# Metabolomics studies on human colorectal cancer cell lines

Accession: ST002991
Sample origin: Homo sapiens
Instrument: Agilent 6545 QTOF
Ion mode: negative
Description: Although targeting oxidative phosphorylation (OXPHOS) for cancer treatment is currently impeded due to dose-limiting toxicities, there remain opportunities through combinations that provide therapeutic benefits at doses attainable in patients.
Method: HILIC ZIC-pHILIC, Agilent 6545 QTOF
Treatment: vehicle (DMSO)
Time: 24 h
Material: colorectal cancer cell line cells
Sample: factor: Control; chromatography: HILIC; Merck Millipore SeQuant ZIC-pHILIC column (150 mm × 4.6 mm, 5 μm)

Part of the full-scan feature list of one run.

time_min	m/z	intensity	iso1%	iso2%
30.26	588.854	3.9e3	49	-
30.26	708.595	3.5e3	-	-
30.26	485.157	3.4e3	-	-
30.26	342.047	3.3e3	-	-
30.26	154.962	3.3e3	-	-
30.26	335.923	3.2e3	-	-
30.26	442.871	3.1e3	-	-
30.26	517.068	2.9e3	-	-
30.26	707.599	2.6e3	-	-
30.26	517.853	2.5e3	-	-
30.26	563.860	2.5e3	-	-
30.26	372.098	2.3e3	-	-
30.26	162.956	2.2e3	-	-
30.27	494.993	8.8e3	-	-
30.27	347.103	6.6e3	-	-
30.27	451.078	6.3e3	26	-
30.27	339.924	5.8e3	-	-
30.27	518.849	5.2e3	52	-
30.27	544.845	5.2e3	49	-
30.27	237.140	4.6e3	-	-
30.27	291.160	4.5e3	-	-
30.27	608.105	4.3e3	56	-
30.27	338.902	4.2e3	-	-
30.27	326.050	3.8e3	-	-
30.27	617.099	3.5e3	-	-
30.27	137.940	3.3e3	-	-
30.27	635.074	3.3e3	-	-
30.27	411.090	3.1e3	-	-
30.27	292.893	3.0e3	-	-
30.27	100.946	2.9e3	-	-
30.27	335.043	2.9e3	-	-
30.27	544.871	2.9e3	-	-
30.27	362.895	2.8e3	-	-
30.27	406.925	2.8e3	-	-
30.27	1016.132	2.7e3	64	-
30.27	666.830	2.7e3	-	-
30.27	355.078	2.6e3	-	-
30.27	135.985	2.4e3	-	-
30.27	209.009	2.3e3	-	-
30.27	472.943	2.1e3	-	-
